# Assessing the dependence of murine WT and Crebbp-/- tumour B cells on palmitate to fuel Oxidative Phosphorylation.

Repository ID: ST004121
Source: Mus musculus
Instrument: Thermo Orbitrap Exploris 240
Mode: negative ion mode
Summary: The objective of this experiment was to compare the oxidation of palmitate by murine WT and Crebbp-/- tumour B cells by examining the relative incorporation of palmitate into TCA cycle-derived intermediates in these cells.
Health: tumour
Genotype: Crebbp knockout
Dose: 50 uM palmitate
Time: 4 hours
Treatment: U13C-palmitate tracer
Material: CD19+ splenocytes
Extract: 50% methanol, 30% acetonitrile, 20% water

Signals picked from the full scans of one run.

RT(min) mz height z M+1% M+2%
17.72 117.929 9.3e4 - - -
17.72 195.906 4.9e4 - - -
17.74 165.058 6.4e4 - - -
17.77 91.022 4.9e5 - - -
17.79 169.098 4.6e5 - - -
17.82 98.025 4.1e5 - - -
17.82 74.994 9.6e4 - - -
17.82 193.026 8.8e4 - - -
17.86 194.906 6.5e5 - - -
17.86 123.946 1.3e5 - - -
17.86 195.906 9.8e4 - - -
17.86 117.929 8.8e4 - - -
17.89 96.970 4.1e5 - - -
17.89 165.058 6.4e4 - - -
17.94 73.030 4.4e5 - - -
17.96 165.058 6.9e4 - - -
17.97 354.878 4.0e4 - - -
17.99 91.022 5.0e5 - - -
18.00 123.946 4.5e4 - - -
18.04 250.948 1.7e5 - - -
18.07 172.970 1.3e5 - - -
18.07 154.960 4.7e4 - - -
18.15 91.022 4.7e5 - - -
18.18 73.030 4.3e5 - - -
18.22 98.025 4.0e5 - - -
18.22 192.023 4.1e4 - - -
18.22 168.961 3.9e4 - - -
18.23 191.020 1.5e5 - - -
18.25 162.960 8.8e4 - - -
18.28 91.022 4.9e5 - - -
18.38 162.960 8.7e4 - - -
18.41 91.022 4.8e5 - - -
18.43 73.030 4.2e5 - - -
18.45 98.025 3.9e5 - - -
18.48 169.098 5.6e5 - - -
18.48 130.061 5.3e4 - - -
18.56 73.030 4.2e5 - - -
18.58 124.040 9.2e4 - - -
18.59 98.025 4.0e5 - - -
18.61 96.970 3.7e5 - - -
18.63 91.022 4.8e5 - - -
18.63 165.058 7.2e4 - - -
18.63 170.102 5.8e4 - - -
18.63 288.070 3.6e4 - - -
18.64 162.960 7.4e4 - - -
18.64 130.061 5.3e4 - - -
18.77 91.022 5.1e5 - - -
18.82 94.993 3.5e5 - - -
18.82 162.960 7.9e4 - - -
18.87 91.022 5.0e5 - - -
18.87 73.030 4.0e5 - - -
18.87 96.970 3.6e5 - - -
18.89 165.058 6.1e4 - - -
18.91 98.025 4.1e5 - - -
18.91 90.971 3.5e5 - - -
18.92 73.030 4.2e5 - - -
18.94 194.906 1.4e5 - - -
18.96 580.258 8.8e4 - - -
18.96 123.946 6.1e4 - - -
18.99 73.030 4.2e5 - - -
19.02 130.061 5.9e4 - - -
19.04 268.071 7.3e4 - - -
19.04 240.022 6.5e4 - - -
19.04 371.966 4.7e4 - - -
19.09 135.093 5.8e5 - - -
19.10 172.958 5.4e5 - - -
19.15 305.994 8.6e4 - - -
19.15 264.037 3.7e4 - - -
19.17 266.038 4.9e4 - - -
19.18 140.025 5.2e5 - - -
19.18 73.030 4.5e5 - - -
19.18 473.283 1.2e5 1 30 -
19.18 172.993 4.0e4 - - -
19.18 411.958 3.9e4 - - -
19.20 81.046 6.4e5 - - -
19.22 195.906 2.0e5 - - -
19.22 117.929 1.3e5 - - -
19.22 292.192 8.2e4 1 25 -
19.22 114.934 6.8e4 - - -
19.22 192.911 6.7e4 - - -
19.22 250.145 4.0e4 - - -
19.23 165.021 2.2e5 1 9 -
19.23 421.227 1.3e5 1 21 -
19.23 286.014 6.4e4 - - -
19.23 190.016 6.1e4 - - -
19.23 90.010 5.5e4 - - -
19.25 235.121 2.9e5 1 15 -
19.25 228.932 1.4e5 - - -
19.25 328.925 1.3e5 - - -
19.25 406.902 8.2e4 - - -
19.25 169.060 5.1e4 - - -
19.25 307.995 5.0e4 - - -
19.25 281.151 4.3e4 - - -
19.25 294.904 3.7e4 - - -
19.26 205.160 4.6e5 1 20 -
19.26 189.132 3.9e5 1 10 -
19.26 361.260 2.4e5 1 22 -
19.26 221.155 2.0e5 1 18 -
19.26 533.388 1.1e5 1 29 -
19.26 377.983 9.3e4 - - -
19.26 593.355 6.9e4 1 37 -
19.26 155.044 6.9e4 - - -
19.26 141.029 6.3e4 - - -
19.26 174.955 6.2e4 - - -
19.26 314.886 5.7e4 - - -
19.28 308.057 8.6e4 - - -
19.28 111.000 5.9e4 - - -
19.28 355.187 5.4e4 - - -
19.28 527.133 5.3e4 - - -
19.28 160.077 4.3e4 - - -
19.28 118.918 4.2e4 - - -
19.29 444.199 1.5e5 1 21 -
19.29 162.960 1.5e5 - - -
19.29 336.327 5.6e4 - - -
19.29 226.181 4.3e4 - - -
19.29 204.913 4.1e4 - - -
19.29 166.051 3.9e4 - - -
19.31 172.958 7.9e5 - - -
19.31 272.019 1.7e5 - - -
19.31 165.058 9.3e4 - - -
19.31 173.958 8.6e4 - - -
19.31 194.940 3.9e4 - - -
19.33 98.025 4.7e5 - - -
19.33 154.947 1.5e5 - - -
19.33 232.925 9.9e4 - - -
19.36 117.929 1.9e5 - - -
19.36 395.090 5.0e4 - - -
19.37 172.958 8.0e5 - - -
19.37 312.011 2.3e5 - - -
19.37 290.029 1.5e5 - - -
19.37 461.062 3.7e4 - - -
19.39 183.082 5.3e4 - - -
19.39 92.022 3.7e4 - - -
19.40 106.041 3.8e5 - - -
19.40 109.041 1.7e5 - - -
19.40 83.025 1.5e5 - - -
19.40 107.036 6.2e4 - - -
19.40 136.052 5.7e4 - - -
19.40 92.025 3.9e4 - - -
19.40 82.041 3.7e4 - - -
19.47 94.981 5.0e4 - - -
19.51 235.954 5.6e4 - - -
19.59 165.058 1.0e5 - - -
19.59 166.057 7.8e4 - - -
19.69 157.123 7.7e5 - - -
19.70 106.041 1.3e5 - - -
19.70 320.896 5.9e4 - - -
19.72 165.058 1.0e5 - - -
19.78 298.914 1.2e5 - - -
19.78 280.903 4.1e4 - - -
19.82 176.010 8.3e4 - - -
19.88 126.905 9.0e4 - - -
19.92 106.041 1.8e5 - - -
19.92 165.058 1.2e5 - - -
19.94 272.883 6.3e4 - - -
19.97 116.035 4.0e4 - - -
20.02 106.041 1.2e5 - - -
20.05 149.108 7.7e5 - - -
20.08 98.025 5.9e5 - - -
20.15 275.935 5.1e4 - - -
20.16 116.035 4.1e4 - - -
20.19 297.917 3.6e4 - - -
20.22 116.035 4.6e4 - - -
20.29 380.905 3.6e4 - - -
20.30 257.925 4.3e4 - - -
20.33 276.932 1.7e5 - - -
20.43 73.030 5.4e5 - - -
20.43 116.035 4.3e4 - - -
20.44 258.921 1.4e5 - - -
20.46 336.898 8.5e4 1 31 -
20.49 106.041 2.4e5 - - -
20.49 83.025 1.2e5 - - -
20.49 105.046 4.0e4 - - -
20.49 116.035 3.6e4 - - -
20.51 166.051 4.5e4 - - -
20.57 106.041 3.1e5 - - -
20.57 83.025 1.4e5 - - -
20.63 73.030 5.3e5 - - -
20.63 242.961 4.7e4 - - -
20.63 166.050 4.3e4 - - -
20.66 106.041 1.3e5 - - -
20.71 98.025 6.0e5 - - -
20.73 165.058 1.2e5 - - -
20.79 116.035 4.1e4 - - -
20.83 106.041 1.4e5 - - -
20.83 166.061 4.5e4 - - -
20.87 73.030 5.3e5 - - -
20.87 277.931 3.6e4 - - -
20.88 166.051 4.7e4 - - -
21.04 116.035 3.7e4 - - -
21.10 106.041 2.2e5 - - -
21.15 313.286 6.3e4 - - -
21.21 116.035 4.6e4 - - -
21.26 166.056 9.9e4 - - -
21.27 166.050 5.1e4 - - -
21.35 165.058 1.2e5 - - -
21.51 106.041 2.6e5 - - -
21.51 107.036 4.2e4 - - -
21.59 166.050 5.3e4 - - -
21.62 165.058 1.2e5 - - -
21.63 149.108 7.0e5 - - -
21.63 73.030 5.6e5 - - -
21.73 166.050 5.8e4 - - -
21.79 98.025 6.3e5 - - -
21.82 73.030 5.5e5 - - -
21.84 106.041 2.6e5 - - -
21.84 83.025 1.0e5 - - -
21.84 166.050 6.5e4 - - -
21.84 166.059 5.1e4 - - -
21.84 116.035 4.1e4 - - -
21.93 116.035 3.8e4 - - -
21.98 98.025 6.1e5 - - -
21.98 73.030 5.3e5 - - -
22.04 116.035 4.5e4 - - -
22.06 98.025 6.0e5 - - -
22.06 165.058 1.2e5 - - -
22.07 166.057 9.6e4 - - -
22.17 98.025 6.0e5 - - -
22.17 166.059 5.0e4 - - -
22.18 165.058 1.1e5 - - -
22.24 98.025 6.1e5 - - -
22.24 166.057 8.4e4 - - -
22.29 106.041 1.9e5 - - -
22.29 166.051 5.4e4 - - -
22.34 98.025 5.9e5 - - -
22.34 116.035 3.9e4 - - -
22.48 165.058 1.2e5 - - -
22.49 116.929 6.2e5 - - -
22.49 117.929 6.7e4 - - -
22.49 116.035 4.1e4 - - -
22.54 98.025 6.3e5 - - -
22.57 73.030 5.4e5 - - -
22.64 166.050 5.4e4 - - -
22.65 165.058 1.0e5 - - -
22.70 116.035 3.8e4 - - -
22.73 166.050 5.1e4 - - -
22.76 116.035 3.7e4 - - -
22.82 106.041 1.7e5 - - -
